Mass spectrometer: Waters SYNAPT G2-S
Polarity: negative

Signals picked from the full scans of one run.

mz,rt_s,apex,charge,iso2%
179.951,684,1.5e2,-,-
230.996,684,1.2e2,-,-
323.189,685,1.1e3,-,-
232.975,685,4.9e2,-,-
156.032,685,2.1e2,-,-
505.187,685,2.1e2,-,-
214.965,685,2.0e2,-,-
326.188,685,1.6e2,-,-
599.323,685,1.1e2,-,-
378.158,686,3.6e2,-,-
481.302,686,1.8e2,-,-
489.214,687,5.1e2,-,-
146.036,687,1.9e2,-,-
172.098,687,1.8e2,-,-
321.215,687,1.6e2,-,-
173.083,687,1.0e2,-,-
776.496,688,2.4e2,-,-
120.020,688,2.1e2,-,-
173.997,688,2.1e2,-,-
351.137,688,2.0e2,-,-
173.046,688,1.5e2,-,-
186.078,688,1.4e2,-,-
393.105,688,1.2e2,-,-
147.031,688,1.2e2,-,-
361.166,689,1.1e3,1,-
411.221,689,6.0e2,-,-
399.193,689,5.0e2,1,-
377.141,689,2.7e2,-,-
384.192,689,1.9e2,-,-
118.923,689,1.3e2,-,-
461.092,689,1.0e2,-,-
131.036,690,7.8e2,-,-
132.057,690,2.2e2,-,-
169.051,690,1.3e2,-,-
267.148,690,1.3e2,-,-
742.542,690,1.1e2,-,-
145.051,692,3.6e2,-,-
416.228,692,2.3e2,-,-
196.062,692,1.8e2,-,-
160.018,692,1.6e2,-,-
161.045,692,1.1e2,-,-
198.078,692,1.1e2,-,-
485.279,694,1.4e3,1,-
149.994,694,2.2e2,-,-
802.561,694,2.0e2,-,-
171.957,694,1.8e2,-,-
148.062,694,1.8e2,-,-
160.062,694,1.7e2,-,-
208.988,694,1.1e2,-,-
529.304,695,8.4e2,1,-
147.067,695,6.8e2,-,-
146.047,695,2.2e2,-,-
773.533,695,2.0e2,-,-
141.923,695,1.5e2,-,-
190.072,695,1.3e2,-,-
322.894,695,1.1e2,-,-
211.074,695,1.1e2,-,-
573.332,696,4.5e2,-,-
617.359,696,1.8e2,-,-
129.975,696,1.4e2,-,-
135.067,696,1.3e2,-,-
197.057,697,1.6e2,-,-
175.062,697,1.4e2,-,-
238.835,697,1.0e2,-,-
172.062,698,3.6e2,-,-
838.577,698,2.8e2,-,-
774.542,698,2.1e2,-,-
136.051,698,1.6e2,-,-
162.078,698,1.2e2,-,-
597.301,698,1.1e2,-,-
148.069,698,8.1e1,-,-
367.213,699,5.1e2,-,-
171.066,699,1.4e2,-,-
161.081,699,1.3e2,-,-
483.212,699,8.6e1,-,-
209.030,700,1.4e2,-,-
186.080,700,1.4e2,-,-
776.563,700,1.3e2,-,-
110.035,700,1.2e2,-,-
109.040,700,1.2e2,-,-
681.528,700,1.0e2,-,-
151.061,700,8.9e1,-,-
367.216,701,7.0e2,-,-
411.349,701,2.8e2,-,-
207.995,701,2.5e2,-,-
323.166,701,1.4e2,-,-
336.909,701,1.0e2,-,-
379.155,702,7.0e2,-,-
200.992,702,2.6e2,-,-
485.281,702,2.4e2,-,-
772.531,702,1.9e2,-,-
121.052,702,1.6e2,-,-
188.057,702,1.4e2,-,-
123.055,702,9.7e1,-,-
119.035,702,9.5e1,-,-
332.925,702,6.5e1,-,-
205.013,703,4.9e2,-,-
183.011,703,4.6e2,-,-
218.996,703,3.1e2,-,-
173.996,703,1.6e2,-,-
